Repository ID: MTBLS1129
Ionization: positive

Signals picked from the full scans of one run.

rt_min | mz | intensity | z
5.78 | 491.237 | 3.5e3 | -
5.79 | 242.282 | 9.9e3 | -
5.80 | 275.644 | 1.4e4 | -
5.80 | 532.276 | 8.9e3 | 1
5.80 | 457.231 | 7.4e3 | 1
5.80 | 601.278 | 5.3e3 | 1
5.80 | 259.651 | 3.3e3 | -
5.80 | 257.634 | 3.2e3 | -
5.80 | 308.616 | 2.3e4 | 2
5.80 | 494.725 | 1.8e4 | -
5.80 | 258.650 | 1.6e4 | 2
5.80 | 513.298 | 1.6e4 | 2
5.80 | 595.263 | 1.4e4 | 1
5.80 | 476.314 | 8.8e3 | 1
5.80 | 300.626 | 8.4e3 | 1
5.80 | 317.112 | 6.0e3 | 2
5.80 | 562.298 | 5.9e3 | 1
5.81 | 476.310 | 9.2e3 | 1
5.81 | 317.610 | 3.4e3 | -
5.83 | 482.322 | 2.3e4 | 1
5.83 | 258.278 | 9.1e3 | 1
5.83 | 167.547 | 3.5e3 | -
5.83 | 304.299 | 8.8e3 | 1
5.83 | 260.641 | 4.5e3 | -
5.84 | 277.236 | 1.3e4 | 1
5.84 | 322.292 | 7.7e3 | 1
5.84 | 315.192 | 3.5e3 | -
5.85 | 321.265 | 2.1e4 | -
5.85 | 256.299 | 4.5e3 | -
5.85 | 325.197 | 4.4e3 | -
5.85 | 366.320 | 3.7e3 | 1
5.86 | 527.131 | 5.9e3 | 1
5.86 | 165.986 | 3.1e3 | -
5.86 | 511.157 | 1.2e4 | 1
5.86 | 450.289 | 7.0e3 | 1
5.87 | 255.945 | 9.2e3 | -
5.88 | 302.306 | 1.9e4 | 1
5.88 | 330.298 | 1.8e4 | 1
5.88 | 284.292 | 5.6e3 | -
5.88 | 330.302 | 1.7e4 | -
5.88 | 337.270 | 1.3e4 | -
5.88 | 473.196 | 5.5e3 | -
5.88 | 355.205 | 4.1e3 | -
5.88 | 500.271 | 3.8e3 | 1
5.89 | 415.353 | 1.7e4 | 1
5.89 | 337.275 | 1.3e4 | 1
5.89 | 416.354 | 3.9e3 | -
5.89 | 229.139 | 3.2e3 | -
5.90 | 502.292 | 2.0e4 | 1
5.90 | 568.338 | 1.1e4 | 1
5.90 | 361.272 | 7.5e3 | 1
5.90 | 303.647 | 4.3e3 | 2
5.90 | 497.197 | 3.5e3 | -
5.91 | 604.291 | 1.2e4 | 1
5.91 | 520.571 | 8.8e3 | -
5.91 | 321.623 | 7.5e3 | 2
5.91 | 271.656 | 7.1e3 | 2
5.91 | 319.193 | 5.4e3 | 1
5.91 | 621.283 | 4.5e3 | 1
5.91 | 313.636 | 3.7e3 | 2
5.92 | 566.322 | 4.3e3 | -
5.92 | 291.646 | 1.0e4 | 2
5.92 | 545.339 | 9.6e3 | 1
5.92 | 236.999 | 3.6e3 | -
5.93 | 291.196 | 7.5e3 | -
5.93 | 442.352 | 2.8e4 | 1
5.93 | 440.276 | 5.4e3 | -
5.94 | 255.942 | 9.3e3 | -
5.94 | 126.989 | 4.2e3 | -
5.95 | 239.966 | 6.5e3 | -
5.96 | 261.140 | 1.2e4 | -
5.96 | 566.275 | 1.1e4 | 1
5.96 | 482.550 | 9.2e3 | -
5.96 | 269.643 | 8.2e3 | 2
5.96 | 302.616 | 7.0e3 | -
5.96 | 583.268 | 3.7e3 | -
5.96 | 464.313 | 3.3e3 | -
5.96 | 282.625 | 4.3e3 | -
5.97 | 503.184 | 5.7e3 | 1
5.97 | 548.273 | 4.5e3 | -
5.97 | 521.200 | 4.2e3 | -
5.97 | 229.139 | 3.3e3 | -
5.98 | 579.293 | 4.0e3 | 1
5.98 | 635.253 | 3.3e3 | 1
5.98 | 420.305 | 4.5e3 | -
5.98 | 652.291 | 4.1e3 | -
5.98 | 295.658 | 3.5e3 | 2
5.99 | 457.228 | 6.0e3 | 1
5.99 | 478.514 | 2.7e4 | -
5.99 | 337.273 | 2.5e4 | 1
5.99 | 460.281 | 2.2e4 | 1
5.99 | 603.292 | 1.9e4 | -
5.99 | 479.187 | 1.6e4 | 1
5.99 | 497.196 | 1.5e4 | 1
5.99 | 524.274 | 1.2e4 | -
5.99 | 659.248 | 9.8e3 | 1
5.99 | 540.240 | 8.9e3 | -
5.99 | 361.272 | 8.8e3 | 1
5.99 | 277.597 | 4.7e3 | -
5.99 | 300.600 | 4.4e3 | -
5.99 | 509.266 | 3.9e3 | 2
5.99 | 496.212 | 3.3e3 | -
6.00 | 455.186 | 1.3e4 | -
6.00 | 643.276 | 1.1e4 | 1
6.00 | 250.634 | 6.2e3 | 2
6.01 | 457.400 | 1.4e4 | 1
6.01 | 508.340 | 7.2e3 | -
6.01 | 537.259 | 4.1e3 | 2
6.01 | 386.325 | 3.5e3 | 1
6.01 | 188.921 | 1.1e4 | -
6.01 | 101.951 | 9.3e3 | -
6.01 | 231.911 | 7.8e3 | -
6.01 | 151.035 | 6.2e3 | -
6.02 | 518.289 | 2.2e4 | 2
6.02 | 530.292 | 1.2e4 | 2
6.02 | 240.102 | 7.6e3 | -
6.02 | 589.790 | 7.4e3 | -
6.02 | 283.661 | 5.6e3 | -
6.02 | 507.241 | 5.3e3 | -
6.02 | 619.256 | 4.8e3 | 1
6.02 | 563.308 | 4.2e3 | 2
6.02 | 338.114 | 4.1e3 | -
6.02 | 506.735 | 3.9e3 | -
6.02 | 367.203 | 3.4e3 | 3
6.02 | 627.296 | 2.3e4 | 1
6.02 | 551.311 | 2.2e4 | 2
6.02 | 459.354 | 1.8e4 | -
6.02 | 313.635 | 1.6e4 | 2
6.02 | 330.124 | 1.5e4 | 1
6.02 | 550.302 | 1.2e4 | 2
6.02 | 531.325 | 1.2e4 | 2
6.02 | 588.311 | 1.2e4 | 1
6.02 | 184.073 | 1.2e4 | -
6.02 | 281.645 | 9.9e3 | -
6.02 | 372.528 | 9.8e3 | 3
6.02 | 319.196 | 8.9e3 | 1
6.02 | 288.635 | 8.8e3 | -
6.02 | 544.575 | 8.6e3 | -
6.02 | 798.975 | 7.8e3 | 2
6.02 | 279.951 | 7.4e3 | -
6.02 | 581.798 | 6.9e3 | 2
6.02 | 626.271 | 5.3e3 | -
6.02 | 308.622 | 5.1e3 | -
6.02 | 333.621 | 4.4e3 | -
6.02 | 540.817 | 4.2e3 | -
6.02 | 642.245 | 4.0e3 | -
6.02 | 287.131 | 3.7e3 | -
6.02 | 689.254 | 3.7e3 | -
6.02 | 167.548 | 3.7e3 | -
6.02 | 801.975 | 3.6e3 | 2
6.02 | 558.788 | 3.3e3 | -
6.02 | 548.295 | 3.3e3 | -
6.02 | 287.632 | 3.3e3 | -
6.02 | 594.263 | 3.2e3 | -
6.03 | 330.619 | 6.6e3 | -
6.03 | 610.308 | 4.9e3 | 1
6.03 | 316.609 | 3.8e3 | 2
6.03 | 327.076 | 3.8e3 | -
6.03 | 688.244 | 3.3e3 | -
6.04 | 436.282 | 2.8e4 | 1
6.05 | 292.652 | 3.7e3 | -
6.05 | 472.340 | 5.6e3 | -
6.07 | 605.549 | 4.9e3 | -
6.07 | 337.104 | 3.8e3 | -
6.08 | 468.367 | 8.5e3 | 1
6.08 | 272.933 | 6.0e3 | -
6.09 | 229.139 | 3.4e3 | -
6.09 | 330.336 | 1.2e4 | 1
6.09 | 61.008 | 6.6e3 | -
6.09 | 231.907 | 4.2e3 | -
6.10 | 246.125 | 3.7e3 | -
6.10 | 252.627 | 3.4e3 | -
6.10 | 386.325 | 1.8e4 | 1
6.10 | 255.945 | 9.2e3 | -
6.10 | 198.940 | 4.4e3 | -
6.10 | 126.989 | 3.5e3 | -
6.11 | 466.293 | 2.4e4 | 1
6.11 | 370.352 | 3.2e3 | -
6.12 | 235.169 | 1.6e4 | 1
6.12 | 184.003 | 9.1e3 | -
6.12 | 237.002 | 3.2e3 | -
6.13 | 273.646 | 2.6e4 | 2
6.13 | 424.553 | 5.8e3 | -
6.13 | 491.244 | 3.8e3 | -
6.13 | 528.307 | 1.0e4 | 1
6.13 | 140.999 | 9.0e3 | -
6.13 | 592.288 | 4.9e3 | 1
6.14 | 476.274 | 1.1e4 | 1
6.14 | 492.242 | 8.3e3 | 1
6.14 | 449.197 | 7.0e3 | 1
6.14 | 246.125 | 3.4e3 | -
6.15 | 246.623 | 1.6e4 | -
6.15 | 530.320 | 1.6e4 | 1
6.15 | 452.279 | 3.9e3 | -
6.15 | 546.353 | 1.3e4 | -
6.15 | 304.654 | 8.1e3 | 2
6.15 | 506.357 | 4.7e3 | -
6.15 | 286.310 | 4.6e3 | -
6.15 | 292.655 | 4.5e3 | 2
6.16 | 592.336 | 6.1e3 | 1
6.16 | 457.203 | 3.7e3 | -
6.16 | 568.334 | 3.6e3 | 1
6.16 | 279.233 | 1.6e4 | -
6.16 | 318.618 | 5.0e3 | -
6.17 | 534.293 | 2.8e4 | 1
6.17 | 603.297 | 2.2e4 | 1
6.17 | 240.099 | 2.0e4 | 1
6.17 | 518.553 | 2.0e4 | -
6.17 | 268.656 | 1.7e4 | -
6.17 | 478.324 | 1.6e4 | -
6.17 | 336.220 | 1.5e4 | -
6.17 | 496.859 | 1.4e4 | 1
6.17 | 301.634 | 1.2e4 | 2
6.17 | 280.170 | 9.6e3 | 2
6.17 | 295.192 | 6.3e3 | 1
6.17 | 318.118 | 4.4e3 | -
6.17 | 356.528 | 4.1e3 | 3
6.17 | 354.231 | 3.5e3 | -
6.17 | 648.274 | 3.3e3 | 1
6.17 | 618.245 | 3.2e3 | -
6.17 | 250.627 | 3.2e3 | -
6.17 | 597.280 | 2.0e4 | 1
6.17 | 276.654 | 1.9e4 | -
6.17 | 459.247 | 1.4e4 | -
6.17 | 564.312 | 8.5e3 | 1
6.17 | 586.306 | 5.0e3 | 1
6.17 | 507.324 | 4.6e3 | 2
6.17 | 269.643 | 4.5e3 | -
6.17 | 502.341 | 4.4e3 | 1
6.17 | 665.260 | 3.9e3 | 1
6.17 | 374.192 | 3.4e3 | 2
6.17 | 557.799 | 3.3e3 | -
6.18 | 340.321 | 6.4e3 | -
6.18 | 318.624 | 5.4e3 | -
6.19 | 504.344 | 3.2e3 | -
6.20 | 90.507 | 1.2e4 | -
6.20 | 474.355 | 3.7e3 | -
6.20 | 301.075 | 3.4e3 | -
6.20 | 370.358 | 3.2e3 | -
6.21 | 435.285 | 7.5e3 | -
6.22 | 337.272 | 5.1e3 | 1
6.22 | 246.129 | 3.3e3 | -
6.22 | 229.139 | 3.1e3 | -
6.22 | 81.521 | 2.0e4 | -
6.22 | 99.513 | 4.8e3 | -
6.22 | 126.992 | 3.3e3 | -
6.23 | 239.966 | 6.4e3 | -
6.23 | 412.341 | 5.8e3 | -
6.23 | 332.332 | 3.8e3 | 1
6.23 | 272.933 | 5.6e3 | -
6.23 | 165.989 | 4.6e3 | -
6.24 | 303.231 | 1.2e4 | 1
6.24 | 184.985 | 3.5e3 | -
6.24 | 217.101 | 3.3e3 | -
6.24 | 124.086 | 2.8e4 | -
6.24 | 398.326 | 4.7e3 | 1
6.24 | 499.207 | 3.6e3 | -
6.24 | 434.259 | 3.5e3 | -
6.24 | 370.352 | 3.3e3 | -
6.25 | 796.535 | 1.0e4 | 1
6.25 | 184.002 | 8.2e3 | -
6.25 | 115.962 | 5.3e3 | -
6.25 | 271.629 | 3.6e3 | -
6.25 | 125.083 | 3.6e3 | -
6.25 | 91.505 | 5.1e3 | -
6.25 | 334.631 | 4.4e3 | -
6.25 | 225.911 | 4.0e3 | -
6.26 | 630.307 | 6.9e3 | 1
6.26 | 363.287 | 3.3e3 | -
6.26 | 757.466 | 1.1e4 | -
6.26 | 331.181 | 4.2e3 | -
6.26 | 546.592 | 3.2e3 | -
6.27 | 336.309 | 2.0e4 | -
6.27 | 165.105 | 5.0e3 | -
6.27 | 780.547 | 3.3e3 | -
6.27 | 255.628 | 2.2e4 | -
6.27 | 538.244 | 1.6e4 | 1
6.27 | 151.096 | 1.2e4 | 1
6.27 | 329.209 | 1.1e4 | 1
6.27 | 375.203 | 7.7e3 | -
6.27 | 288.600 | 7.5e3 | -
6.27 | 555.233 | 7.4e3 | 1
6.27 | 380.337 | 5.9e3 | -
6.27 | 560.222 | 5.3e3 | -
6.27 | 467.208 | 4.8e3 | -
6.27 | 782.559 | 4.8e3 | -
6.27 | 725.553 | 4.1e3 | -
6.27 | 519.800 | 3.5e3 | -
6.27 | 401.287 | 3.2e3 | -
6.28 | 490.222 | 1.7e4 | 1
6.28 | 603.293 | 1.4e4 | -
6.28 | 454.792 | 7.7e3 | -
6.28 | 510.213 | 6.7e3 | 1
6.28 | 247.633 | 6.6e3 | -
6.28 | 492.738 | 6.2e3 | -
6.28 | 265.596 | 5.9e3 | -
6.28 | 484.253 | 5.1e3 | -
6.28 | 390.337 | 4.9e3 | -
6.28 | 465.276 | 4.8e3 | 2
6.28 | 605.306 | 4.3e3 | -
6.28 | 393.237 | 3.7e3 | -
6.28 | 691.457 | 3.4e3 | -
6.28 | 945.518 | 1.6e4 | 1
6.28 | 433.230 | 1.1e4 | -
6.28 | 259.147 | 9.9e3 | -
6.28 | 472.211 | 8.0e3 | -
6.28 | 739.900 | 5.6e3 | 2
6.28 | 907.574 | 5.1e3 | 1
6.28 | 431.184 | 4.7e3 | -
6.29 | 513.262 | 2.2e4 | 2
6.29 | 540.316 | 7.5e3 | 2
6.29 | 505.273 | 7.2e3 | 2
6.29 | 474.746 | 4.9e3 | -
6.29 | 342.511 | 3.7e3 | -
6.29 | 486.298 | 2.5e4 | 2
6.29 | 450.357 | 1.8e4 | 1
6.29 | 752.940 | 1.0e4 | 1
6.29 | 993.117 | 8.9e3 | 1
6.29 | 463.761 | 6.4e3 | 2
6.29 | 792.425 | 6.2e3 | 2
6.29 | 760.927 | 5.6e3 | 2
6.29 | 506.274 | 4.6e3 | -
6.29 | 494.517 | 3.8e3 | -
6.29 | 412.770 | 3.7e3 | -
6.29 | 988.067 | 3.5e3 | -
6.30 | 482.736 | 1.2e4 | 2
6.30 | 971.594 | 9.0e3 | 1
6.30 | 472.770 | 8.1e3 | -
6.30 | 647.436 | 5.5e3 | -
6.30 | 981.623 | 5.0e3 | 2
6.30 | 290.176 | 4.3e3 | -
6.31 | 500.849 | 2.4e4 | -
6.31 | 374.188 | 1.2e4 | 2
6.31 | 500.982 | 7.6e3 | -
6.31 | 543.273 | 7.3e3 | 2
6.31 | 685.390 | 5.7e3 | 1
6.31 | 990.119 | 5.4e3 | -
6.31 | 314.029 | 4.9e3 | -
6.31 | 837.838 | 4.3e3 | 3
6.31 | 681.417 | 4.1e3 | 3
6.31 | 143.953 | 4.0e3 | -
6.31 | 544.780 | 3.3e3 | -
6.31 | 275.134 | 3.3e3 | -
6.31 | 502.106 | 2.6e4 | -
6.31 | 259.658 | 2.5e4 | 2
6.31 | 269.647 | 2.3e4 | -
6.31 | 525.298 | 1.9e4 | 2
6.31 | 517.312 | 1.9e4 | 2
6.31 | 177.957 | 1.7e4 | -
6.31 | 258.643 | 1.6e4 | -
6.31 | 763.258 | 1.6e4 | 2
6.31 | 503.283 | 1.4e4 | -
6.31 | 771.962 | 1.3e4 | 2
6.31 | 992.241 | 1.3e4 | -
6.31 | 297.149 | 1.2e4 | -
6.31 | 599.690 | 1.1e4 | -
6.31 | 277.669 | 1.1e4 | -
6.31 | 485.775 | 1.0e4 | -
6.31 | 992.099 | 7.9e3 | -
6.31 | 730.400 | 6.8e3 | 2
6.31 | 291.617 | 6.5e3 | 2
6.31 | 159.947 | 6.2e3 | -
6.31 | 148.532 | 5.6e3 | -
6.31 | 507.552 | 5.4e3 | -
6.31 | 260.658 | 5.4e3 | -
6.31 | 296.055 | 5.0e3 | -
6.31 | 268.824 | 4.6e3 | -
6.31 | 992.395 | 4.5e3 | -
6.31 | 275.634 | 4.0e3 | -
6.31 | 297.646 | 3.9e3 | -
6.31 | 791.950 | 3.4e3 | -
6.31 | 927.515 | 3.3e3 | -
6.32 | 499.526 | 2.4e4 | -
6.32 | 289.177 | 2.1e4 | 2
6.32 | 518.732 | 1.7e4 | -
6.32 | 351.201 | 1.3e4 | 3
6.32 | 522.794 | 1.2e4 | 1
6.32 | 521.638 | 1.1e4 | 3
6.32 | 516.047 | 9.3e3 | -
6.32 | 342.335 | 8.3e3 | 1
6.32 | 796.970 | 7.8e3 | -
6.32 | 268.318 | 7.8e3 | -
6.32 | 997.670 | 7.7e3 | 1
6.32 | 595.259 | 7.5e3 | 1
6.32 | 773.961 | 6.9e3 | -
6.32 | 270.144 | 6.4e3 | -
6.32 | 641.365 | 6.1e3 | -
6.32 | 603.410 | 6.0e3 | -
6.32 | 298.145 | 5.8e3 | 2
6.32 | 140.543 | 5.1e3 | -
6.32 | 564.770 | 4.9e3 | -
6.32 | 516.645 | 4.6e3 | 3
6.32 | 136.931 | 4.3e3 | -
6.32 | 200.973 | 4.1e3 | -
6.32 | 295.641 | 3.5e3 | -
6.32 | 361.516 | 3.3e3 | 3
6.32 | 552.260 | 3.2e3 | -
6.32 | 564.313 | 2.0e4 | 1
6.32 | 366.336 | 1.3e4 | 1
6.32 | 565.781 | 1.1e4 | 1
